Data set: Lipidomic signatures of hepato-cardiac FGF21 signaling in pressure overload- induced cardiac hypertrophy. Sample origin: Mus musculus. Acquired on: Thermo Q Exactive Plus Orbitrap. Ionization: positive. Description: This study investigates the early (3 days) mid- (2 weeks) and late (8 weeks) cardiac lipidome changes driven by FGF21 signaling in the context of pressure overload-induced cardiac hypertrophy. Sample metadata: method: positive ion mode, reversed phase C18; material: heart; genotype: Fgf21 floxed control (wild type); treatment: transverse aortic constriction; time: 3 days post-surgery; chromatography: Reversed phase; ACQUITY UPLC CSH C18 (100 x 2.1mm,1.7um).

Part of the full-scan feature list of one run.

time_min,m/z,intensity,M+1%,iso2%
7.52,198.2714,1.3e5,-,-
7.52,869.6445,9.6e4,-,-
7.52,584.4725,9.2e4,-,-
7.52,793.3121,8.5e4,-,-
7.52,274.1642,8.3e4,-,-
7.52,290.2681,7.9e4,-,-
7.53,850.6448,8.8e5,50,15
7.53,760.5295,2.6e5,49,-
7.53,909.6685,1.3e5,60,-
7.53,193.1220,8.3e4,-,-
7.53,802.6037,8.3e4,-,-
7.53,184.1805,8.2e4,-,-
7.53,194.8488,7.2e4,-,-
7.55,224.1276,1.2e6,-,-
7.55,889.5790,8.3e5,65,22
7.55,744.5538,7.4e5,41,-
7.55,906.5821,3.6e5,54,-
7.55,653.5509,2.2e5,49,-
7.55,830.5459,2.0e5,-,-
7.55,930.6068,1.4e5,88,-
7.55,388.2532,1.3e5,-,-
7.55,242.2836,1.2e5,-,-
7.55,704.5591,9.5e4,-,-
7.55,300.1438,7.3e4,-,-
7.57,625.5186,8.5e5,47,-
7.57,853.6407,3.7e5,59,-
7.57,867.6581,2.6e5,53,-
7.57,889.5561,1.9e5,50,-
7.57,868.6410,1.5e5,-,-
7.57,626.4985,8.7e4,-,-
7.57,452.3937,8.6e4,-,-
7.57,515.5373,8.6e4,-,-
7.57,757.5944,8.5e4,-,-
7.57,911.5593,8.3e4,-,-
7.57,850.6227,8.1e4,-,-
7.58,440.3573,1.4e5,-,-
7.58,552.4616,1.4e5,-,-
7.58,856.5796,1.3e5,-,-
7.58,196.1329,9.3e4,-,-
7.58,542.5648,7.6e4,-,-
